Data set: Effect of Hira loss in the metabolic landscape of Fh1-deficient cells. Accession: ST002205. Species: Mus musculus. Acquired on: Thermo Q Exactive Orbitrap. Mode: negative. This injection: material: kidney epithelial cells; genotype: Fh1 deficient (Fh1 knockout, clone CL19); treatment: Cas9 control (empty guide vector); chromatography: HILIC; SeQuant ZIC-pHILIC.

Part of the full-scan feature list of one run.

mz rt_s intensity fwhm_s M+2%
80.917 354 3.6e5 50 -
214.057 354 7.7e4 15 -
255.035 356 1.8e5 15 -
164.036 356 1.7e5 159 -
321.167 356 1.6e5 15 -
167.054 356 8.9e4 19 -
362.150 356 7.9e4 16 -
333.013 357 3.0e5 15 -
216.100 357 1.3e5 22 -
237.092 357 8.1e4 33 -
332.017 357 7.7e4 15 -
187.038 357 6.9e4 12 -
175.073 358 1.6e5 46 -
85.029 359 3.5e5 46 -
105.019 359 1.4e5 36 -
137.987 360 7.2e4 82 -
219.187 361 9.5e4 8 -
266.125 361 7.8e4 12 -
232.986 364 4.6e5 14 -
230.988 364 4.4e5 14 -
325.145 364 8.1e4 18 -
421.170 364 6.7e4 96 -
266.741 365 5.5e5 36 -
264.743 365 2.3e5 41 -
270.739 365 2.1e5 37 -
80.012 365 6.9e4 127 -
288.022 366 9.9e4 18 -
142.917 368 6.1e5 9 -
268.740 371 5.5e5 37 -
167.852 372 3.4e5 28 -
461.131 372 3.1e5 22 92
292.005 372 1.7e5 22 -
373.103 372 7.1e4 23 -
332.860 373 6.4e5 22 -
330.862 373 5.3e5 25 -
303.682 373 2.7e5 15 -
290.008 373 2.0e5 21 -
219.187 373 9.7e4 11 -
300.009 373 7.2e4 20 -
140.920 374 7.4e5 23 -
304.681 374 2.9e5 21 -
301.684 374 2.5e5 14 -
256.880 374 1.7e5 25 -
375.101 374 7.1e4 15 -
302.683 375 2.3e5 20 -
255.882 375 2.2e5 25 -
308.677 375 1.2e5 18 -
299.686 375 6.6e4 13 -
224.763 377 2.9e5 28 -
253.884 377 2.3e5 25 -
305.680 377 1.4e5 16 -
333.860 377 1.0e5 22 -
222.765 378 3.8e5 27 -
306.679 378 2.3e5 21 -
167.054 378 8.6e4 13 -
169.850 379 4.9e5 28 -
171.848 379 1.5e5 29 -
106.041 379 1.4e5 9 -
83.025 379 1.3e5 8 -
220.767 381 1.7e5 27 -
219.165 382 9.0e4 37 -
116.072 385 7.2e5 38 -
122.033 385 9.1e4 165 -
212.024 386 8.7e5 39 6
260.731 386 1.0e5 11 -
219.187 386 8.2e4 6 -
178.816 387 1.7e5 11 -
132.067 387 1.2e5 25 -
145.062 387 1.0e5 37 -
180.813 387 8.3e4 11 -
258.733 387 7.3e4 13 -
103.999 388 6.7e5 187 -
125.900 388 1.7e5 8 -
176.818 388 1.1e5 11 -
167.054 388 9.3e4 12 -
334.992 388 7.2e4 13 -
123.902 390 4.7e5 12 -
214.784 390 1.2e5 8 -
205.083 390 1.2e5 62 -
166.062 390 9.7e4 32 -
216.781 390 8.7e4 9 -
127.898 390 7.0e4 11 -
79.956 391 9.3e4 147 -
213.784 391 8.6e4 7 -
98.967 392 5.4e5 6 -
224.791 392 1.7e5 12 -
220.793 392 1.4e5 13 -
215.782 392 7.8e4 6 -
222.792 393 2.1e5 13 -
364.890 393 7.5e4 12 -
172.830 395 2.7e5 24 -
224.013 395 1.3e5 9 -
171.832 397 5.9e5 20 -
168.837 397 2.8e5 32 -
195.811 397 7.1e4 14 -
178.844 398 2.4e5 36 -
180.841 398 2.1e5 34 -
174.829 398 1.0e5 21 -
167.054 398 6.9e4 29 -
176.844 399 3.3e5 36 -
